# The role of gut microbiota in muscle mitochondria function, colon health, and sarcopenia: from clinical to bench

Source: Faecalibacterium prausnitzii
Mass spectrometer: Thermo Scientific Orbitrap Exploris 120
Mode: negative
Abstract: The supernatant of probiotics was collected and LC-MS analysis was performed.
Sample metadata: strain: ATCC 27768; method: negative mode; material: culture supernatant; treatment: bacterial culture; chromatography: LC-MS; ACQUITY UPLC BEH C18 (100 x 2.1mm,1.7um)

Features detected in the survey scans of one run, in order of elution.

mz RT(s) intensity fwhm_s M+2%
567.7 269 3.1e5 4 -
497.1 269 2.5e5 5 -
706.2 269 2.3e5 2 -
615.2 269 2.3e5 3 -
763.2 269 2.1e5 2 -
885.4 269 1.7e5 3 -
553.2 269 1.7e5 2 -
658.2 269 1.4e5 3 -
485.2 269 1.2e5 4 -
745.3 269 1.2e5 5 -
357.0 269 1.8e6 4 3
177.0 269 1.7e6 28 -
519.1 269 5.7e5 3 -
203.1 269 4.1e5 4 -
442.2 269 4.1e5 5 -
509.2 269 3.6e5 5 -
652.2 269 2.4e5 4 -
577.2 269 2.1e5 4 -
597.8 269 2.0e5 2 -
255.0 269 1.9e5 6 -
325.6 269 1.7e5 4 -
766.4 269 1.2e5 3 -
333.5 270 7.7e5 3 -
467.2 270 6.5e5 3 -
412.1 270 6.2e5 3 -
668.1 270 3.9e5 3 -
315.0 270 3.1e5 3 -
403.1 270 3.0e5 5 -
435.1 270 2.8e5 3 -
558.2 270 2.5e5 3 -
331.2 270 2.3e5 3 -
389.2 270 2.1e5 2 -
455.2 270 2.1e5 3 -
520.7 270 1.7e5 5 -
336.6 271 2.3e6 3 -
771.2 271 1.6e6 3 -
161.0 271 4.2e5 15 -
726.9 271 3.8e5 3 -
350.1 271 3.7e5 3 -
590.7 271 3.3e5 3 -
467.7 271 2.9e5 3 -
726.4 271 2.7e5 3 -
731.8 271 2.5e5 2 -
515.2 271 2.4e5 3 -
767.3 271 1.6e5 5 -
592.7 271 1.5e5 5 -
320.1 271 1.3e5 3 -
231.1 271 1.2e5 4 -
422.1 271 1.5e6 4 -
549.2 271 1.0e6 3 -
422.6 271 6.1e5 3 -
845.3 271 5.9e5 3 -
518.7 271 4.5e5 3 -
418.1 271 2.9e5 3 -
519.2 271 2.8e5 7 -
510.7 271 2.6e5 4 -
731.3 271 2.6e5 3 -
511.2 271 1.7e5 3 -
750.8 271 1.7e5 2 -
708.2 271 1.5e5 3 -
394.2 271 1.2e5 7 -
493.2 272 5.6e5 3 -
406.1 272 4.6e5 3 -
362.1 272 4.5e5 5 -
735.2 272 2.7e5 3 -
383.7 272 2.4e5 4 -
813.3 272 2.0e5 3 -
406.6 272 2.0e5 3 -
441.2 272 1.2e5 3 -
391.0 272 1.2e5 3 -
543.7 273 2.1e6 4 -
540.2 273 1.9e6 3 -
486.7 273 1.3e6 4 -
544.2 273 1.2e6 3 -
649.8 273 9.4e5 3 -
620.2 273 8.5e5 3 -
521.7 273 8.2e5 3 -
242.2 273 8.1e5 5 -
404.1 273 7.4e5 3 -
650.3 273 6.3e5 3 -
468.2 273 5.2e5 3 -
449.6 273 5.1e5 5 -
309.6 273 4.7e5 3 -
973.3 273 3.8e5 3 -
432.7 273 3.2e5 3 -
522.2 273 3.0e5 5 -
333.0 273 2.5e5 3 -
478.6 273 2.1e5 4 -
493.7 273 1.8e5 3 -
468.7 273 1.8e5 3 -
603.8 273 1.8e5 3 -
491.2 273 8.7e5 3 -
542.7 273 5.4e5 5 -
479.2 273 4.8e5 3 -
529.7 273 3.9e5 3 -
474.7 273 3.8e5 2 -
693.3 273 3.6e5 3 -
644.8 273 2.8e5 5 -
693.8 273 2.7e5 3 -
572.2 273 2.5e5 3 -
667.2 273 2.4e5 6 -
530.2 273 2.2e5 4 -
728.8 273 2.1e5 3 -
450.1 273 1.9e5 3 -
729.3 273 1.3e5 5 -
475.2 273 1.2e5 3 -
550.2 274 2.6e6 3 -
550.7 274 1.5e6 3 -
478.7 274 1.1e6 3 -
709.2 274 7.0e5 3 9
523.7 274 4.2e5 3 -
432.2 274 4.1e5 3 -
354.1 274 3.8e5 4 -
390.1 274 2.3e5 3 -
516.6 274 2.3e5 3 -
751.3 275 8.8e5 3 -
371.1 275 6.2e5 3 -
751.8 275 6.1e5 3 -
633.3 275 3.5e5 3 -
459.2 275 2.7e5 3 -
518.2 275 2.4e5 3 -
371.6 275 2.3e5 3 -
860.9 275 2.2e5 3 -
774.8 275 2.0e5 3 -
599.2 275 1.8e5 3 -
775.3 275 1.8e5 6 -
386.6 275 1.7e5 3 -
478.1 275 1.6e5 3 -
520.2 275 1.5e5 6 -
610.6 275 1.5e5 5 -
459.7 275 1.2e5 5 -
489.7 275 1.2e5 4 -
600.7 275 1.2e5 6 -
423.7 275 1.8e6 3 -
487.2 275 1.8e6 3 11
589.2 275 1.4e6 3 -
847.3 275 1.1e6 3 -
487.7 275 7.8e5 3 -
589.7 275 7.5e5 3 -
825.3 275 3.8e5 3 -
400.2 275 3.3e5 3 -
477.1 275 2.6e5 3 -
977.4 275 2.4e5 3 -
825.8 275 2.4e5 3 -
630.5 275 2.1e5 4 -
417.2 275 2.0e5 3 -
567.2 275 2.0e5 7 -
449.2 275 1.6e5 4 -
607.3 275 1.6e5 5 -
975.4 275 1.6e5 3 -
629.3 275 1.2e5 5 -
977.9 275 1.2e5 3 -
444.1 276 1.2e6 3 -
538.7 276 9.2e5 3 -
888.3 276 6.8e5 3 -
458.2 276 4.1e5 4 -
539.2 276 3.9e5 3 -
401.2 276 3.9e5 3 -
547.7 276 3.6e5 4 -
543.2 276 3.2e5 5 -
548.2 276 2.4e5 4 -
606.8 276 2.3e5 3 -
551.7 276 2.1e5 5 -
516.2 276 1.5e5 3 -
458.7 276 1.4e5 3 -
401.7 276 1.3e5 3 -
610.1 276 1.2e5 3 -
465.2 276 1.2e5 4 -
634.7 276 1.2e5 11 -
601.1 277 2.2e6 3 6
383.1 277 9.2e5 3 -
743.3 277 6.6e5 3 13
564.2 277 5.0e5 3 -
341.1 277 5.0e5 3 -
421.1 277 4.9e5 3 -
443.1 277 4.9e5 3 -
563.2 277 3.3e5 3 -
699.1 277 3.0e5 3 -
512.2 277 1.7e5 3 -
643.2 277 1.6e5 3 -
651.2 277 1.5e5 4 -
631.2 277 1.5e5 4 -
281.6 277 1.5e5 3 -
611.1 277 1.4e5 7 -
485.2 277 1.3e5 2 -
264.1 277 6.7e5 4 -
760.3 277 6.6e5 3 20
749.3 277 4.2e5 5 -
591.2 277 3.5e5 4 -
379.6 277 2.6e5 3 -
466.5 277 2.6e5 3 -
335.2 277 2.2e5 5 -
646.2 277 2.2e5 3 -
511.2 277 2.1e5 5 -
703.3 277 1.8e5 5 -
630.0 277 1.8e5 5 -
380.1 277 1.3e5 3 -
631.7 277 1.1e5 3 -
719.2 277 1.1e5 5 -
707.2 277 1.1e5 5 -
621.2 278 1.8e6 3 8
310.1 278 1.4e6 3 -
690.7 278 5.1e5 3 -
815.3 278 4.6e5 7 -
498.2 278 4.0e5 3 -
1007.9 278 3.4e5 3 -
652.2 278 3.4e5 5 -
691.2 278 3.2e5 5 -
815.8 278 3.0e5 5 -
1008.4 278 3.0e5 4 -
310.6 278 2.7e5 3 -
652.7 278 2.6e5 4 -
671.6 278 2.2e5 2 -
521.2 278 2.1e5 5 -
451.1 278 2.0e5 3 -
659.2 278 2.0e5 3 -
645.7 278 1.8e5 4 -
671.9 278 1.7e5 3 -
960.3 278 1.6e5 7 -
498.7 278 1.5e5 3 -
466.1 278 1.2e5 6 -
407.0 279 4.3e5 3 -
805.8 279 3.6e5 3 -
629.6 279 3.3e5 3 -
376.1 279 3.2e5 3 -
451.6 279 2.7e5 3 -
806.3 279 2.4e5 6 -
403.0 279 2.1e5 3 -
734.6 279 2.0e5 3 -
255.0 279 2.0e5 4 -
735.3 279 1.9e5 3 -
635.2 279 1.7e5 4 -
714.7 279 1.6e5 3 -
753.2 279 1.5e5 3 -
661.2 279 1.4e5 7 -
672.3 279 1.3e5 3 -
623.6 279 1.3e5 5 -
1102.4 279 1.3e5 3 -
936.3 279 1.1e5 3 -
1017.4 279 7.3e5 3 -
374.1 279 7.3e5 4 -
1016.9 279 6.5e5 3 -
519.2 279 6.2e5 3 -
203.0 279 4.0e5 3 -
944.8 279 3.9e5 2 -
677.9 279 3.9e5 3 -
468.1 279 3.7e5 3 -
404.1 279 3.5e5 3 -
677.6 279 3.3e5 3 -
733.3 279 3.3e5 5 -
945.3 279 2.7e5 2 -
532.7 279 2.6e5 3 -
712.3 279 2.6e5 3 -
374.6 279 2.2e5 4 -
712.7 279 2.1e5 3 -
695.7 279 2.1e5 4 -
678.3 279 1.9e5 4 -
689.3 279 1.8e5 2 -
559.7 279 1.7e5 2 -
590.7 279 1.7e5 7 -
705.7 279 1.5e5 7 -
533.2 279 1.5e5 3 -
935.8 279 1.4e5 3 -
750.3 279 1.4e5 5 -
696.2 279 1.4e5 4 -
785.3 279 1.3e5 3 -
783.7 279 1.3e5 4 -
625.8 279 1.2e5 3 -
351.6 280 1.5e6 3 -
704.2 280 1.2e6 4 -
569.7 280 1.1e6 3 -
513.1 280 9.1e5 3 -
814.8 280 6.6e5 3 -
591.7 280 2.3e5 5 -
542.8 280 2.1e5 3 -
733.8 280 2.0e5 5 -
925.4 280 1.8e5 5 -
256.1 280 1.5e5 5 -
861.8 280 1.2e5 8 -
843.8 281 7.6e5 3 26
570.2 281 6.9e5 3 -
844.3 281 6.1e5 3 29
614.2 281 3.6e5 2 -
698.6 281 2.9e5 3 -
698.3 281 2.7e5 3 19
1048.4 281 2.7e5 4 -
489.6 281 2.5e5 3 -
665.2 281 2.3e5 5 -
469.2 281 2.0e5 3 -
692.8 281 1.8e5 3 -
666.6 281 1.7e5 3 -
427.6 281 1.7e5 3 -
556.7 281 1.6e5 3 -
999.9 281 1.5e5 3 -
600.2 281 1.5e5 4 -
650.2 281 1.5e5 3 -
627.7 281 1.4e5 3 -
759.3 281 1.2e5 4 -
579.2 281 1.7e6 3 -
704.6 281 1.1e6 3 -
1057.4 281 8.7e5 3 -
1056.9 281 8.4e5 3 -
704.9 281 6.6e5 3 -
692.2 281 3.9e5 3 -
984.8 281 3.9e5 3 -
985.3 281 3.6e5 3 -
587.7 281 3.6e5 2 -
656.2 281 3.5e5 3 -
656.5 281 3.5e5 3 -
692.7 281 2.5e5 4 -
631.2 281 2.2e5 3 -
754.7 281 1.9e5 3 -
588.2 281 1.9e5 3 -
1047.9 281 1.8e5 4 -
922.4 281 1.6e5 3 -
735.7 281 1.5e5 4 -
725.6 281 1.4e5 3 -
755.2 281 1.3e5 5 -
675.2 281 1.2e5 9 -
854.8 282 9.3e5 3 -
855.3 282 7.3e5 3 -
352.1 282 5.9e5 4 -
705.2 282 4.8e5 5 -
352.6 282 2.3e5 3 -
824.3 282 2.1e5 3 -
569.9 282 2.0e5 3 -
561.2 282 1.9e5 3 -
642.7 282 1.7e5 2 -
727.6 282 1.2e5 4 -
731.2 283 7.0e5 3 -
730.9 283 6.2e5 3 -
731.6 283 4.9e5 3 -
965.4 283 3.5e5 3 -
515.3 283 3.5e5 3 -
643.6 283 3.4e5 3 -
965.9 283 3.3e5 3 -
643.2 283 3.2e5 3 -
1096.9 283 2.7e5 3 -
630.2 283 2.6e5 5 -
1097.4 283 1.9e5 5 -
686.3 283 1.8e5 2 -
1029.9 283 1.7e5 3 -
807.3 283 1.7e5 3 -
959.6 283 1.5e5 2 -
1029.4 283 1.5e5 3 -
787.3 283 1.5e5 4 -
631.7 283 1.4e5 3 -
686.6 283 1.3e5 5 -
683.5 283 1.2e5 2 -
643.9 283 1.2e5 4 -
654.2 283 2.6e5 4 -
894.8 283 2.3e5 5 -
683.2 283 2.0e5 3 -
596.2 283 1.9e5 3 -
895.3 283 1.9e5 5 -
864.3 283 1.8e5 5 -
654.7 283 1.3e5 3 -
812.3 283 1.3e5 3 -
618.7 284 1.7e6 3 -
619.2 284 9.1e5 3 -
863.8 284 2.6e5 3 -
291.1 285 2.4e5 6 -
314.9 285 1.5e5 5 -
190.0 285 1.1e6 13 -
159.0 285 3.8e5 8 -
405.1 285 3.0e5 4 -
295.0 285 2.4e5 15 -
255.2 287 5.0e5 9 -
161.0 287 4.8e5 7 -
815.3 287 1.4e5 8 -
613.3 287 1.4e5 7 -
347.2 288 2.0e6 4 -
695.4 288 1.9e6 5 6
156.1 288 1.3e6 5 -
271.1 288 7.2e5 9 -
554.3 288 5.2e5 3 -
967.5 288 5.1e5 5 11
255.1 288 4.6e5 5 -
217.1 288 4.5e5 3 -
869.6 288 3.0e5 4 -
317.1 288 2.1e5 4 -
497.3 288 1.9e5 4 -
1005.6 288 1.6e5 3 -
446.2 288 1.5e5 8 -
1043.7 288 1.3e5 4 -
793.4 289 2.2e5 6 -
1141.6 289 1.7e5 4 -
581.3 289 1.7e5 3 -
919.0 289 1.2e5 3 -
543.3 289 1.1e5 7 -
530.3 289 4.0e5 3 -
469.2 290 8.0e5 5 -
283.3 290 2.7e5 17 -
717.4 290 1.6e5 5 -
1065.5 290 1.4e5 5 -
989.5 290 1.2e5 6 -
619.3 291 2.7e6 8 5
557.3 291 1.2e5 7 -
154.1 291 1.2e6 9 -
445.2 291 1.0e6 9 -
